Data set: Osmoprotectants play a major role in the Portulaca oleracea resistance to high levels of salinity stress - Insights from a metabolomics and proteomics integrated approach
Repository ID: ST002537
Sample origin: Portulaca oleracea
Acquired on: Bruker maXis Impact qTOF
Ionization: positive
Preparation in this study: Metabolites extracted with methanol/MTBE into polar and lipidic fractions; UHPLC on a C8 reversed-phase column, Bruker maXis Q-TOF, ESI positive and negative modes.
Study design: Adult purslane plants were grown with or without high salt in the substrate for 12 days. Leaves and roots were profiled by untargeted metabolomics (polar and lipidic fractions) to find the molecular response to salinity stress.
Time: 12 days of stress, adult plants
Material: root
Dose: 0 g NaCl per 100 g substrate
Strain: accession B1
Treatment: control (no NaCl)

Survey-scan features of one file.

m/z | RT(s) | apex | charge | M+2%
301.1 | 5 | 4.9e4 | 1 | 3
413.3 | 5 | 2.3e4 | - | -
368.4 | 5 | 1.4e4 | 1 | -
771.9 | 5 | 1.1e4 | - | -
284.3 | 5 | 9.2e3 | 1 | -
941.3 | 5 | 6.7e3 | - | -
353.3 | 5 | 6.4e3 | 1 | -
315.2 | 5 | 6.3e3 | 1 | -
689.2 | 5 | 5.6e3 | - | -
217.1 | 5 | 4.7e3 | - | -
690.2 | 5 | 4.2e3 | - | -
271.2 | 5 | 4.0e3 | - | -
178.1 | 5 | 3.7e3 | - | -
500.9 | 5 | 3.3e3 | - | -
763.2 | 5 | 3.0e3 | 1 | -
443.3 | 5 | 2.8e3 | - | -
493.3 | 5 | 2.7e3 | - | -
355.3 | 5 | 2.7e3 | - | -
703.4 | 5 | 2.6e3 | - | -
340.4 | 5 | 2.6e3 | - | -
365.3 | 5 | 2.5e3 | - | -
91.0 | 5 | 1.2e5 | 1 | -
199.1 | 5 | 1.6e4 | 1 | -
469.3 | 5 | 1.4e4 | 1 | -
329.2 | 5 | 9.1e3 | 1 | -
550.6 | 5 | 8.0e3 | 1 | -
360.3 | 5 | 7.3e3 | 1 | -
441.3 | 5 | 7.1e3 | 1 | -
522.6 | 5 | 6.4e3 | 1 | -
325.2 | 5 | 3.4e3 | - | -
261.1 | 5 | 3.4e3 | - | -
339.3 | 5 | 3.0e3 | - | -
591.5 | 5 | 2.5e3 | - | -
430.9 | 5 | 2.7e5 | 1 | 2
362.9 | 5 | 2.5e5 | 1 | 2
952.1 | 5 | 7.4e3 | - | -
930.2 | 5 | 2.6e3 | - | -
227.0 | 6 | 9.0e5 | 1 | 1
566.9 | 6 | 1.1e5 | 1 | 4
702.9 | 6 | 1.1e5 | 1 | 5
498.9 | 6 | 9.9e4 | 1 | -
159.0 | 6 | 9.8e4 | 1 | 2
770.9 | 6 | 8.5e4 | - | -
634.9 | 6 | 8.2e4 | 1 | 5
838.8 | 6 | 8.0e4 | 1 | 6
906.8 | 6 | 6.1e4 | 1 | 6
974.8 | 6 | 4.3e4 | 1 | -
294.9 | 6 | 4.3e4 | 1 | -
804.8 | 6 | 3.4e4 | 1 | 8
872.8 | 6 | 3.1e4 | 1 | -
736.9 | 6 | 1.9e4 | 1 | 12
839.3 | 6 | 1.0e4 | 1 | -
805.3 | 6 | 8.7e3 | - | -
975.3 | 6 | 8.3e3 | 1 | -
771.4 | 6 | 7.6e3 | - | -
242.9 | 6 | 6.1e3 | - | -
884.2 | 6 | 4.9e3 | - | -
668.9 | 6 | 4.6e3 | - | -
997.8 | 6 | 4.4e3 | - | -
929.8 | 6 | 3.7e3 | - | -
940.8 | 6 | 2.6e4 | 1 | 8
907.3 | 6 | 1.0e4 | - | -
997.5 | 6 | 8.0e3 | - | -
929.5 | 6 | 7.8e3 | - | -
737.4 | 6 | 5.0e3 | - | -
952.5 | 6 | 4.7e3 | - | -
975.1 | 6 | 4.5e3 | 1 | -
772.8 | 6 | 3.8e3 | - | -
907.2 | 6 | 3.3e3 | - | -
861.5 | 6 | 3.2e3 | - | -
975.5 | 6 | 2.6e3 | 1 | -
952.8 | 6 | 2.5e3 | - | -
873.3 | 6 | 8.5e3 | 1 | -
998.1 | 6 | 2.6e3 | - | -
157.1 | 7 | 2.7e4 | 1 | -
271.0 | 7 | 3.8e3 | - | -
288.9 | 7 | 3.3e3 | - | -
197.0 | 7 | 2.7e3 | - | -
118.1 | 18 | 6.3e3 | - | -
84.1 | 22 | 3.2e3 | - | -
224.1 | 27 | 5.9e3 | - | -
149.0 | 29 | 2.5e3 | - | -
177.0 | 42 | 3.1e3 | - | -
97.0 | 42 | 6.2e3 | - | -
185.1 | 43 | 1.4e4 | - | -
165.1 | 43 | 1.0e4 | - | -
203.1 | 43 | 3.7e3 | - | -
148.0 | 43 | 3.6e3 | - | -
189.1 | 43 | 2.6e4 | - | -
99.0 | 43 | 7.6e3 | - | -
105.0 | 44 | 1.3e4 | - | -
190.1 | 44 | 7.1e3 | - | -
88.5 | 44 | 3.4e4 | - | -
97.0 | 44 | 2.4e4 | - | -
129.0 | 44 | 2.2e4 | - | -
89.0 | 44 | 1.2e4 | - | -
241.0 | 44 | 1.1e4 | - | -
243.0 | 44 | 8.1e3 | - | -
91.5 | 44 | 7.5e3 | - | -
100.6 | 44 | 6.2e3 | - | -
242.0 | 44 | 5.4e3 | - | -
400.9 | 44 | 4.0e3 | - | -
287.0 | 44 | 3.3e3 | - | -
638.9 | 44 | 3.2e3 | - | -
402.9 | 44 | 3.2e3 | - | -
176.0 | 44 | 3.0e3 | - | -
109.1 | 44 | 3.0e3 | - | -
81.0 | 44 | 2.9e3 | - | -
101.0 | 44 | 2.7e3 | - | -
145.0 | 44 | 2.1e5 | 1 | 11
127.0 | 44 | 1.2e5 | - | -
147.1 | 44 | 7.4e4 | 1 | 16
187.1 | 44 | 5.8e4 | 1 | -
79.5 | 44 | 5.5e4 | - | -
129.0 | 44 | 3.4e4 | 1 | 17
189.1 | 44 | 3.4e4 | 1 | 17
163.0 | 44 | 3.0e4 | 1 | -
99.6 | 44 | 2.7e4 | - | -
259.0 | 44 | 2.7e4 | - | -
87.0 | 44 | 2.6e4 | 1 | 14
128.0 | 44 | 2.4e4 | - | -
261.0 | 44 | 2.4e4 | - | -
110.0 | 44 | 1.7e4 | 1 | 20
80.0 | 44 | 1.6e4 | - | -
80.5 | 44 | 1.1e4 | - | -
82.5 | 44 | 9.9e3 | - | -
260.0 | 44 | 9.0e3 | - | -
219.0 | 44 | 8.9e3 | 1 | -
100.1 | 44 | 8.9e3 | - | -
99.0 | 44 | 8.0e3 | - | -
203.1 | 44 | 7.8e3 | - | -
263.0 | 44 | 7.5e3 | 1 | -
141.0 | 44 | 7.4e3 | - | -
79.0 | 44 | 6.5e3 | - | -
82.0 | 44 | 6.3e3 | - | -
108.6 | 44 | 6.2e3 | - | -
89.5 | 44 | 6.2e3 | - | -
100.0 | 44 | 5.6e3 | - | -
97.5 | 44 | 5.2e3 | - | -
92.0 | 44 | 4.8e3 | - | -
171.1 | 44 | 4.1e3 | - | -
83.0 | 44 | 3.9e3 | - | -
639.9 | 44 | 3.4e3 | - | -
290.0 | 44 | 3.1e3 | - | -
301.1 | 44 | 3.1e3 | - | -
221.0 | 44 | 2.8e3 | - | -
88.0 | 45 | 5.2e4 | 1 | -
185.1 | 45 | 3.4e4 | - | -
91.0 | 45 | 2.9e4 | - | -
165.1 | 45 | 2.2e4 | 1 | 18
205.1 | 45 | 1.9e4 | 1 | -
170.1 | 45 | 1.8e4 | - | -
108.1 | 45 | 1.6e4 | - | -
207.1 | 45 | 1.5e4 | 1 | 16
186.1 | 45 | 8.4e3 | - | -
262.0 | 45 | 7.8e3 | - | -
168.1 | 45 | 7.4e3 | - | -
130.0 | 45 | 6.6e3 | - | -
201.0 | 45 | 6.5e3 | - | -
640.9 | 45 | 5.4e3 | 1 | -
98.0 | 45 | 5.1e3 | - | -
183.0 | 45 | 4.9e3 | - | -
158.0 | 45 | 3.9e3 | - | -
135.1 | 45 | 3.4e3 | - | -
172.1 | 45 | 2.7e3 | - | -
299.0 | 45 | 2.6e3 | - | -
117.0 | 45 | 1.1e4 | - | -
159.0 | 45 | 5.4e3 | - | -
111.0 | 45 | 3.2e3 | - | -
159.0 | 45 | 2.8e3 | - | -
160.0 | 46 | 2.6e3 | - | -
142.0 | 47 | 5.4e3 | - | -
84.1 | 47 | 2.9e3 | - | -
320.9 | 48 | 4.5e3 | - | -
156.0 | 49 | 3.2e3 | - | -
512.8 | 49 | 2.5e3 | - | -
290.8 | 50 | 3.6e4 | - | -
122.9 | 50 | 2.0e4 | - | -
206.9 | 50 | 1.7e4 | - | -
274.9 | 50 | 1.6e4 | - | -
292.8 | 50 | 1.2e4 | - | -
526.8 | 50 | 8.7e3 | - | -
542.7 | 50 | 7.3e3 | - | -
442.8 | 50 | 7.3e3 | - | -
458.8 | 50 | 6.6e3 | - | -
510.8 | 50 | 4.7e3 | - | -
426.8 | 50 | 4.4e3 | - | -
276.9 | 50 | 4.2e3 | - | -
544.7 | 50 | 4.1e3 | - | -
528.8 | 50 | 3.7e3 | - | -
444.8 | 50 | 2.8e3 | - | -
374.8 | 50 | 2.7e3 | - | -
610.7 | 50 | 2.7e3 | - | -
358.8 | 50 | 5.0e3 | - | -
124.9 | 50 | 3.7e3 | - | -
208.9 | 50 | 3.5e3 | - | -
460.8 | 50 | 3.3e3 | - | -
190.9 | 50 | 3.3e3 | - | -
179.0 | 53 | 4.4e3 | - | -
304.1 | 53 | 2.5e3 | - | -
